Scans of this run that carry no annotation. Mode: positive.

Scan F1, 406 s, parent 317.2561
85.0630 | 130; 109.0976 | 349; 125.1352 | 208; 207.2091 | 275; 219.0411 | 144; 225.2146 | 405; 243.2327 | 181; 298.1750 | 138; 299.2586 | 999; 300.2637 | 261

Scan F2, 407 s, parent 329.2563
121.0989 | 152; 125.0982 | 73; 135.1188 | 183; 219.2121 | 320; 220.2173 | 64; 237.2221 | 999; 238.2235 | 287; 255.2306 | 153; 311.2595 | 435; 312.2612 | 118

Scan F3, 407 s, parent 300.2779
83.0834 | 221; 125.1308 | 154; 157.1167 | 183; 173.1526 | 209; 183.0973 | 156; 239.2378 | 211; 261.1134 | 211; 282.2802 | 512; 283.2617 | 999; 284.2703 | 190

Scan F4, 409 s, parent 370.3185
88.0736 | 110; 106.0854 | 999; 249.1161 | 97; 309.2805 | 142; 315.3427 | 101; 324.3213 | 430; 325.3274 | 89; 329.2544 | 87; 352.3214 | 110; 368.2444 | 79

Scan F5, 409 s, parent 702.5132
89.0560 | 450; 133.0885 | 999; 335.2141 | 477; 371.3418 | 366; 404.2476 | 362; 475.9165 | 393; 554.2662 | 431; 576.0093 | 511; 663.3642 | 446; 699.4080 | 469

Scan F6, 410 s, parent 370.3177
106.0837 | 786; 106.1109 | 220; 238.1210 | 190; 238.1440 | 173; 282.8717 | 157; 309.2790 | 449; 324.3289 | 999; 325.3278 | 303; 368.2407 | 263; 368.7365 | 261

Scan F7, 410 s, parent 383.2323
107.0697 | 999; 149.9873 | 40; 187.0266 | 141; 189.0208 | 41; 233.1890 | 42; 269.1743 | 56; 283.2872 | 40; 295.1398 | 61; 303.2887 | 177; 381.2694 | 54

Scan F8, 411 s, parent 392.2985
101.0735 | 447; 107.0490 | 999; 140.0392 | 701; 177.0891 | 675; 233.2751 | 736; 263.7346 | 421; 315.1883 | 500; 372.2113 | 631; 372.9588 | 456; 373.2261 | 254

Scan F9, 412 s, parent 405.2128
140.0374 | 72; 179.0366 | 77; 188.1079 | 106; 262.1570 | 64; 304.8318 | 120; 325.2704 | 999; 326.2727 | 292; 350.7353 | 112; 365.1945 | 85; 387.3020 | 80

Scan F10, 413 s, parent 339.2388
95.0850 | 821; 99.0424 | 612; 119.0922 | 736; 184.2041 | 627; 201.2394 | 651; 253.9153 | 410; 307.1087 | 612; 315.1863 | 480; 337.0765 | 999; 337.0923 | 968

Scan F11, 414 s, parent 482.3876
89.0591 | 28; 133.0839 | 176; 177.1088 | 43; 239.1518 | 48; 283.1753 | 999; 284.1791 | 76; 301.1781 | 27; 437.2332 | 29; 465.3767 | 154; 466.3769 | 86

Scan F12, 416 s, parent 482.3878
133.0835 | 135; 177.1065 | 62; 283.1748 | 999; 284.1788 | 115; 324.1503 | 67; 399.3388 | 79; 403.2720 | 63; 417.8234 | 75; 465.2166 | 90; 465.3786 | 137

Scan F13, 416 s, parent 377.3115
89.0578 | 52; 133.0855 | 126; 149.0400 | 50; 177.1070 | 66; 191.1764 | 54; 195.1204 | 999; 196.1232 | 52; 327.1856 | 44; 341.8659 | 59; 351.8799 | 54

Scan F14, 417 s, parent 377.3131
89.0554 | 131; 89.0734 | 108; 99.0804 | 112; 111.1158 | 103; 133.0829 | 296; 177.1097 | 202; 195.1215 | 999; 196.1240 | 117; 274.9101 | 94; 278.8650 | 101

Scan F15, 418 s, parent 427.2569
107.0671 | 67; 129.0520 | 58; 151.0958 | 330; 285.2849 | 126; 336.3457 | 88; 347.3145 | 999; 347.3564 | 127; 348.3177 | 310; 348.8964 | 72; 349.9500 | 74

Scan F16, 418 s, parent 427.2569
89.0584 | 239; 90.0660 | 53; 107.0643 | 89; 133.0861 | 54; 151.0952 | 317; 167.0545 | 60; 285.2865 | 57; 347.3161 | 999; 348.3193 | 181; 349.3481 | 51

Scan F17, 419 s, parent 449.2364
129.0563 | 40; 189.0037 | 35; 252.9767 | 35; 255.2262 | 52; 298.1617 | 37; 319.2830 | 31; 369.2982 | 999; 370.3018 | 273; 371.3027 | 77; 413.3196 | 39

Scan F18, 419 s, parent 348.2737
85.1037 | 557; 133.0845 | 732; 146.9892 | 923; 151.0968 | 999; 155.1776 | 534; 189.0275 | 778; 247.0848 | 839; 279.0324 | 816; 313.2695 | 633; 344.2120 | 549

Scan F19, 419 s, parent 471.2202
152.9801 | 218; 195.0628 | 272; 283.2789 | 225; 303.2310 | 218; 347.2528 | 384; 365.1833 | 208; 391.2753 | 287; 391.3672 | 259; 393.3496 | 200; 469.3148 | 999

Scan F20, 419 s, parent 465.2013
133.0891 | 495; 251.1683 | 292; 255.2288 | 234; 269.1777 | 371; 315.1961 | 212; 359.2451 | 303; 369.2957 | 717; 383.3122 | 999; 385.2676 | 216; 403.2729 | 556

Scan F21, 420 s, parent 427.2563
89.0604 | 135; 133.0848 | 173; 151.0963 | 334; 241.2515 | 75; 347.3134 | 999; 348.3217 | 204; 381.2331 | 70; 411.3069 | 91; 416.0059 | 69; 417.0620 | 104

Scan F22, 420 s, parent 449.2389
133.0775 | 42; 155.0677 | 43; 177.1147 | 45; 255.2269 | 85; 261.1332 | 108; 369.2965 | 999; 370.3025 | 352; 417.2601 | 53; 442.4268 | 46; 447.2980 | 46

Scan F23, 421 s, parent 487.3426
211.0624 | 118; 225.1661 | 130; 233.0670 | 118; 353.1898 | 127; 391.3027 | 130; 391.3380 | 340; 458.8228 | 141; 467.2276 | 144; 485.1144 | 999; 485.3270 | 185

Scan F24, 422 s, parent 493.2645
113.1361 | 104; 152.0595 | 102; 173.1322 | 142; 266.1580 | 88; 295.2116 | 98; 301.2340 | 90; 413.2653 | 90; 413.3216 | 999; 414.3214 | 384; 493.2715 | 101

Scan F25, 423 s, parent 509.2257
253.1898 | 670; 269.1672 | 497; 271.1972 | 565; 377.2606 | 999; 385.2772 | 706; 429.2851 | 947; 430.2809 | 502; 431.2911 | 477; 447.2949 | 915; 506.8179 | 486

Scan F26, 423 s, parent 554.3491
81.0310 | 798; 117.0898 | 999; 215.1421 | 597; 277.0987 | 686; 341.2304 | 617; 370.9003 | 632; 403.2762 | 715; 473.3145 | 769; 497.3195 | 657; 551.8539 | 578

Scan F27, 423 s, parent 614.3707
113.1326 | 842; 155.0968 | 755; 289.2417 | 818; 309.3126 | 755; 439.2266 | 802; 480.3249 | 842; 497.3598 | 794; 592.1999 | 763; 593.0510 | 999; 604.7331 | 747

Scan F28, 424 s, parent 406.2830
83.0839 | 29; 99.0795 | 32; 140.0368 | 999; 140.0868 | 31; 141.0353 | 38; 336.1853 | 23; 363.6870 | 30; 387.2516 | 36; 399.1307 | 26; 404.3139 | 22

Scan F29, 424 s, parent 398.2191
149.0214 | 999; 150.0247 | 151; 224.0683 | 105; 240.0980 | 238; 266.0745 | 97; 267.0859 | 90; 268.0947 | 154; 296.1260 | 125; 297.1318 | 120; 314.1403 | 92

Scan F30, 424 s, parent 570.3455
133.0851 | 559; 177.1170 | 445; 248.1373 | 301; 307.2606 | 546; 308.8900 | 328; 327.1213 | 301; 509.2404 | 999; 567.8896 | 587; 568.3709 | 383; 568.3876 | 451

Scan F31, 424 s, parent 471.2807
89.0587 | 71; 133.0889 | 84; 195.1228 | 117; 302.1685 | 53; 391.3412 | 999; 392.3471 | 330; 393.3427 | 61; 413.8522 | 54; 454.8985 | 54; 469.3026 | 53

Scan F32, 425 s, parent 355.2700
117.0708 | 227; 119.0922 | 311; 191.1071 | 478; 246.2224 | 210; 286.1273 | 274; 295.1914 | 217; 309.9089 | 264; 337.2807 | 217; 349.3083 | 271; 353.2758 | 999

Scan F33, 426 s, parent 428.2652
151.1144 | 56; 162.0182 | 999; 162.0547 | 76; 163.0224 | 156; 164.0155 | 88; 274.2252 | 47; 324.3219 | 93; 371.2731 | 65; 398.2623 | 59; 426.2873 | 46

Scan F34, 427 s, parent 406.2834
140.0366 | 999; 141.0376 | 23; 142.0362 | 25

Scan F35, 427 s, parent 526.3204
89.0563 | 587; 131.0660 | 532; 133.0853 | 999; 155.1035 | 555; 213.2168 | 518; 387.1949 | 527; 463.2567 | 592; 501.2442 | 564; 523.3411 | 537; 523.8610 | 999

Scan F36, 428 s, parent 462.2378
89.0581 | 155; 133.0855 | 83; 168.1010 | 59; 211.9834 | 57; 278.0970 | 77; 444.2458 | 999; 445.2459 | 476; 445.2816 | 64; 446.2346 | 63; 460.3021 | 831

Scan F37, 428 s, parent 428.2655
161.9644 | 24; 162.0195 | 999; 163.0182 | 119; 164.0148 | 34; 302.1500 | 22; 324.3298 | 93; 353.2635 | 23; 409.2190 | 23; 411.3088 | 21; 426.2443 | 23

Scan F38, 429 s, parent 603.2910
166.0968 | 415; 210.1187 | 393; 321.6645 | 382; 483.3831 | 631; 484.3667 | 714; 499.3533 | 404; 523.3616 | 389; 523.4179 | 725; 600.4094 | 440; 601.3958 | 999

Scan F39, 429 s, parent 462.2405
89.0574 | 42; 133.0820 | 39; 146.0907 | 27; 177.1073 | 50; 231.9990 | 27; 324.3198 | 40; 444.2434 | 765; 445.2448 | 250; 446.2792 | 29; 460.3006 | 999

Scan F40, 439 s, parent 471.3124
169.1032 | 189; 177.1136 | 225; 211.9656 | 191; 300.2333 | 356; 319.2378 | 191; 399.2779 | 208; 417.2886 | 198; 452.3608 | 196; 468.7868 | 256; 469.3130 | 999

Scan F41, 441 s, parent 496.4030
89.0551 | 43; 133.0855 | 132; 177.1096 | 41; 221.1386 | 52; 283.1738 | 163; 283.2190 | 40; 285.2780 | 45; 479.3967 | 999; 480.3973 | 295; 481.3926 | 79

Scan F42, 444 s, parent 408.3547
89.0596 | 114; 133.0816 | 127; 140.0379 | 999; 142.0353 | 184; 173.0111 | 98; 195.1201 | 96; 391.3401 | 687; 391.3844 | 142; 392.3358 | 168; 406.2984 | 452

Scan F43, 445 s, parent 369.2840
111.0387 | 74; 189.1259 | 107; 316.2002 | 132; 345.1721 | 67; 346.1775 | 124; 367.2156 | 114; 367.2803 | 999

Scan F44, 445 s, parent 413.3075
140.0645 | 990; 171.1164 | 682; 201.1669 | 413; 248.1010 | 643; 330.8389 | 259; 375.2447 | 288; 383.2748 | 557; 396.2484 | 999

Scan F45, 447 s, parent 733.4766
101.1107 | 22; 281.0461 | 20; 335.1290 | 22; 370.2560 | 21; 419.7365 | 25; 449.2390 | 44; 548.7975 | 19; 730.9313 | 21; 731.4913 | 999; 731.6005 | 33

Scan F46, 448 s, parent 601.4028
117.0890 | 378; 175.1284 | 217; 233.1785 | 157; 291.2145 | 118; 331.2185 | 135; 389.2509 | 189; 447.2951 | 179; 505.3360 | 137; 599.3488 | 116; 599.4155 | 999

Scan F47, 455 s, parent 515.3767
109.1003 | 381; 173.1294 | 265; 192.9759 | 307; 199.0964 | 307; 325.3200 | 257; 347.1553 | 323; 365.1618 | 277; 499.8214 | 273; 513.3723 | 999; 513.8199 | 426

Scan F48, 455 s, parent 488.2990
102.0677 | 837; 183.2100 | 999; 231.1276 | 747; 263.0719 | 792; 311.2954 | 945; 311.3194 | 846; 352.3054 | 945; 463.2835 | 720; 485.8110 | 882; 486.3016 | 783

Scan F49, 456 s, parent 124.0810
107.3711 | 719; 111.6677 | 999

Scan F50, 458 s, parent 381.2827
109.0984 | 634; 206.8977 | 202; 208.1234 | 480; 257.1058 | 586; 282.1990 | 999; 319.2263 | 576; 322.1689 | 768; 364.3128 | 615; 374.6988 | 663; 379.2856 | 259

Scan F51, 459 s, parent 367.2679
153.1731 | 697; 170.0387 | 532; 201.1418 | 719; 281.8546 | 589; 294.1789 | 532; 364.2101 | 460; 365.1284 | 417; 365.1904 | 553; 365.2259 | 510; 365.2888 | 999

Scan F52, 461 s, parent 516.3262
99.0758 | 449; 157.1293 | 703; 215.1562 | 721; 377.2235 | 462; 406.8540 | 536; 459.2375 | 402; 487.3252 | 999; 495.3176 | 458; 506.3500 | 416; 513.3732 | 666

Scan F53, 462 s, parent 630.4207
117.0902 | 999; 158.1277 | 331; 175.1313 | 555; 273.1892 | 471; 389.2512 | 988; 390.2571 | 318; 447.2950 | 804; 505.3301 | 735; 506.3349 | 353; 563.3799 | 307

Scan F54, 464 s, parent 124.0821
124.0358 | 137; 124.0861 | 999

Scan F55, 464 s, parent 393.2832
113.1291 | 540; 241.1042 | 243; 263.0719 | 155; 327.2316 | 999; 351.1676 | 412; 368.0182 | 466; 391.2010 | 526

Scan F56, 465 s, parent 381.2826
174.9893 | 299; 186.1557 | 266; 189.0013 | 567; 237.0499 | 258; 253.0695 | 276; 264.1227 | 248; 341.1770 | 452; 357.1923 | 999; 358.1972 | 217; 360.1854 | 284

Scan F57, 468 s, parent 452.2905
99.1145 | 173; 101.0591 | 402; 165.0592 | 614; 186.9450 | 247; 200.0935 | 350; 354.3067 | 264; 432.3024 | 346; 435.3461 | 251; 437.2269 | 208; 450.2657 | 999

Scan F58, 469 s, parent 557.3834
101.0974 | 875; 117.0931 | 999; 133.0832 | 902; 317.1971 | 742; 339.2510 | 893; 401.2766 | 689; 498.8001 | 848; 541.3527 | 689; 555.3936 | 981; 555.4608 | 654

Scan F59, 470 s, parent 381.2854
192.0756 | 655; 242.1122 | 999; 284.7821 | 666; 336.0651 | 301; 359.9352 | 806; 362.0706 | 193; 363.2996 | 591; 364.8932 | 945

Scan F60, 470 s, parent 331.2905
79.0299 | 999; 131.0883 | 669; 149.0556 | 306; 260.8321 | 387; 271.8871 | 677; 313.2885 | 467; 318.1694 | 975

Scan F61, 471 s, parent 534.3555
99.0804 | 277; 101.0978 | 291; 117.0890 | 603; 157.1202 | 999; 175.1306 | 779; 177.1201 | 341; 215.1588 | 283; 264.1800 | 408; 273.2054 | 493; 487.3291 | 287

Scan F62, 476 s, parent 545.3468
137.1297 | 704; 184.9063 | 742; 201.0924 | 799; 219.1596 | 837; 221.1388 | 999; 223.8871 | 799; 284.8154 | 771; 507.3608 | 970; 527.7377 | 733; 543.4480 | 761

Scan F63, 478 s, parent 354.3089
75.0258 | 507; 149.1298 | 349; 185.1568 | 521; 200.8574 | 418; 200.9270 | 363; 242.9199 | 400; 258.8731 | 544; 282.1335 | 423; 331.2966 | 999; 350.3114 | 353

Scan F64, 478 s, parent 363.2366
139.0034 | 285; 158.9626 | 336; 185.8867 | 124; 192.8996 | 178; 213.0165 | 161; 226.9495 | 266; 229.9165 | 51; 251.1245 | 999; 278.2080 | 154; 319.2638 | 168

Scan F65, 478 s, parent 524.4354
133.0823 | 208; 137.1290 | 143; 151.1142 | 166; 178.1119 | 127; 185.0783 | 132; 310.2757 | 134; 507.4273 | 999; 508.4390 | 257; 509.4401 | 152; 521.4240 | 136

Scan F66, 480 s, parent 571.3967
131.0674 | 566; 157.1196 | 999; 206.1511 | 636; 337.0999 | 522; 371.2380 | 586; 457.3416 | 572; 460.8044 | 547; 546.3898 | 586; 568.6862 | 560; 569.3872 | 999

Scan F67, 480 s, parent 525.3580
89.0579 | 972; 161.1136 | 999; 195.1309 | 618; 298.0582 | 618; 366.8787 | 736; 405.2345 | 926; 421.3007 | 627; 435.2637 | 663; 435.3629 | 572; 522.3577 | 581

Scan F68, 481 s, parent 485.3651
127.1498 | 126; 184.8911 | 68; 195.1218 | 163; 280.8310 | 116; 383.0729 | 139; 420.8622 | 102; 432.7996 | 90; 455.3423 | 133; 469.3854 | 131; 483.3648 | 999

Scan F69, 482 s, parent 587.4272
157.1261 | 968; 344.8150 | 999; 352.8442 | 843; 441.9458 | 843; 451.2675 | 676; 472.2775 | 822; 513.9419 | 760; 521.7910 | 936; 584.3832 | 760; 585.4319 | 926

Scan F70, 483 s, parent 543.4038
99.0806 | 835; 100.0776 | 973; 115.0741 | 999; 221.1217 | 783; 244.1708 | 861; 368.7965 | 749; 433.3682 | 740; 505.3255 | 783; 526.3487 | 869; 541.3701 | 801

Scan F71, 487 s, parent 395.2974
144.0574 | 924; 192.8282 | 177; 353.2846 | 644; 358.1126 | 513; 379.9675 | 588; 380.3312 | 784; 392.8636 | 289; 393.2975 | 999

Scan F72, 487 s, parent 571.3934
205.0313 | 358; 215.1672 | 512; 236.1635 | 353; 251.1887 | 457; 259.0848 | 368; 351.2581 | 686; 482.2699 | 412; 504.8650 | 522; 518.9856 | 358; 569.3767 | 999

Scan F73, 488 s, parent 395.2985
134.0137 | 999; 271.7395 | 193; 347.2888 | 698; 393.2861 | 591

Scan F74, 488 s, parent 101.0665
101.0705 | 999

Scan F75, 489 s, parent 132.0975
86.0985 | 298; 97.9482 | 275; 111.0201 | 386; 112.0176 | 270; 116.9677 | 253; 125.9661 | 108; 132.1003 | 999

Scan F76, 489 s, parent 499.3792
133.0849 | 440; 150.9342 | 312; 190.9542 | 480; 235.1386 | 302; 300.8327 | 361; 337.1461 | 480; 419.3784 | 999; 479.4225 | 445; 497.3598 | 752; 497.4071 | 391

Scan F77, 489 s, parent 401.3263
116.9675 | 596; 163.1150 | 534; 189.0093 | 636; 191.1828 | 999; 215.1828 | 465; 228.9397 | 438; 255.2155 | 548; 341.1339 | 486; 399.2468 | 493; 399.3845 | 465

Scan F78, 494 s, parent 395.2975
233.8940 | 897; 236.2422 | 551; 353.8301 | 693; 370.9631 | 112; 379.3015 | 469; 393.2977 | 469; 393.3528 | 999

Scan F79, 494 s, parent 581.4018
127.1484 | 298; 157.1176 | 999; 161.1192 | 333; 173.1162 | 372; 175.1301 | 944; 196.8728 | 314; 233.1769 | 569; 251.1904 | 340; 350.2557 | 301; 579.4814 | 294

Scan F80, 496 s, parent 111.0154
94.9409 | 349; 97.0089 | 978; 97.0466 | 116; 106.0140 | 999; 109.0147 | 144

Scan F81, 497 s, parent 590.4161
99.0833 | 879; 157.1215 | 999; 175.1342 | 688; 205.7849 | 602; 233.1698 | 927; 422.7193 | 502; 528.3553 | 473; 587.8790 | 588; 588.4642 | 421; 588.5298 | 559

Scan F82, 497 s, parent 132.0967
86.0937 | 999; 87.8934 | 77; 111.0245 | 386; 112.9118 | 309; 115.9617 | 433

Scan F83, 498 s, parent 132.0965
86.0954 | 999; 87.0972 | 216; 97.0071 | 279; 115.9515 | 252; 132.0991 | 963

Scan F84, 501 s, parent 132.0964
86.0963 | 230; 98.0088 | 141; 114.0755 | 162; 115.9610 | 187; 116.9698 | 157; 118.9672 | 405; 132.1004 | 999

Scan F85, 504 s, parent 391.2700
84.1085 | 84; 149.0217 | 999; 180.8690 | 168; 182.8650 | 188; 207.1008 | 200; 282.8389 | 156; 342.7878 | 162; 346.7856 | 81; 349.8464 | 374; 389.2411 | 197

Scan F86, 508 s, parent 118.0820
117.0668 | 156; 118.0862 | 999; 118.5641 | 28

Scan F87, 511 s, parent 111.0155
92.9451 | 167; 108.5172 | 999

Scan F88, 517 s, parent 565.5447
188.9087 | 87; 281.2937 | 195; 282.2791 | 902; 283.2886 | 123; 299.3026 | 337; 300.3083 | 93; 309.3262 | 198; 310.3098 | 999; 311.3112 | 146; 327.3369 | 218

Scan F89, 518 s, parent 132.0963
86.0960 | 999; 115.9629 | 542; 126.9590 | 187; 128.9535 | 120

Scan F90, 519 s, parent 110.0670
99.5090 | 999; 100.0093 | 777; 108.5172 | 571

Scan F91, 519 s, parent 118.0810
84.2283 | 45; 99.5090 | 176; 118.0841 | 999

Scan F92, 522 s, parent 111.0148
98.0047 | 999

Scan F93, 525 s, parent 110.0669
109.0761 | 500; 110.0709 | 999

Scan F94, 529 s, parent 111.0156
110.0730 | 999; 111.0656 | 161; 111.0830 | 215

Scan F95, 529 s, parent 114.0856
97.0828 | 999

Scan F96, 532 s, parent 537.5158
160.9113 | 35; 174.0688 | 30; 271.2758 | 34; 281.2978 | 221; 282.2776 | 999; 283.2826 | 186; 284.2814 | 54; 299.3065 | 175; 310.3130 | 48; 503.3559 | 30

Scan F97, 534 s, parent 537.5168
101.0710 | 17; 254.2494 | 14; 281.2933 | 271; 282.2781 | 999; 283.2804 | 193; 299.3038 | 272; 300.3047 | 39; 302.7090 | 12; 520.5137 | 16; 531.0811 | 12

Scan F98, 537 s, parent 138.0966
95.0662 | 669; 96.0545 | 999

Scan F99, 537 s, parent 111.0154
100.0085 | 999; 107.0778 | 247

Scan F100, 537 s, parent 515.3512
255.1834 | 361; 287.1660 | 520; 288.1643 | 416; 290.8289 | 999; 291.8305 | 336; 344.9887 | 366; 347.3162 | 361; 390.7787 | 292; 458.3086 | 336; 513.3649 | 416

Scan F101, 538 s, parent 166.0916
121.0876 | 999; 124.0888 | 422; 125.0705 | 797; 140.9918 | 125; 148.0869 | 836

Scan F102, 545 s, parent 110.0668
79.4097 | 26; 110.0707 | 999

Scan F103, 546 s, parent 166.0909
80.9505 | 999; 107.0584 | 647; 123.0819 | 647; 125.0861 | 829; 150.0667 | 772

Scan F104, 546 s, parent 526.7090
82.0274 | 291; 158.9667 | 154; 190.8995 | 999; 191.9007 | 164; 212.1193 | 218; 250.2635 | 182; 250.8718 | 150; 271.2210 | 154; 342.7545 | 127; 482.7589 | 129

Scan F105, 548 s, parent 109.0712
108.0569 | 818; 108.0914 | 144; 109.0743 | 999; 109.1086 | 333

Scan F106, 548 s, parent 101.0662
100.0741 | 268; 101.0694 | 999; 101.1040 | 122; 101.3498 | 46

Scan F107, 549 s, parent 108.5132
108.0567 | 706; 108.0759 | 999

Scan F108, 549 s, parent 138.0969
137.0804 | 765; 137.1053 | 999; 138.1024 | 945

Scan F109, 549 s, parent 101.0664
100.1125 | 290; 100.5094 | 147; 101.0694 | 999

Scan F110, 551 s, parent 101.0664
82.9417 | 140; 85.0255 | 131; 101.0688 | 999

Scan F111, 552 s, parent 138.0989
137.0833 | 455; 137.1056 | 999; 138.0517 | 288; 138.1027 | 321

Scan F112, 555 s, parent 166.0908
95.0832 | 431; 107.0577 | 681; 124.0862 | 999; 125.0650 | 560

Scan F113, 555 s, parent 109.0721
109.0757 | 999

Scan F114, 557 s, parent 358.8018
162.9034 | 351; 189.0068 | 374; 190.8993 | 999; 295.1946 | 260; 300.2132 | 82; 317.1685 | 297; 357.1935 | 351

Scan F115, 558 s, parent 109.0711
99.5078 | 230; 109.0739 | 999

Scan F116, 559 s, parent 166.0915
80.9468 | 236; 124.0755 | 178; 125.0807 | 286; 148.0855 | 153; 166.0949 | 999

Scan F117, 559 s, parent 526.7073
190.9032 | 999; 191.9068 | 385; 192.9021 | 264; 206.8974 | 193; 292.8166 | 207; 342.7620 | 285; 355.1587 | 328; 360.9917 | 310; 361.1478 | 225; 523.6238 | 264

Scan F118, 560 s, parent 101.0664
101.0708 | 999

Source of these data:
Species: Homo sapiens
Mass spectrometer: maXis
Sample: method: C18 reverse phase, ESI positive, maXis; extract: ethanol-water 1:1; material: facial skin swab; clinical group: healthy
Dataset: Shiseido skin samples
Keywords: skin, beauty products
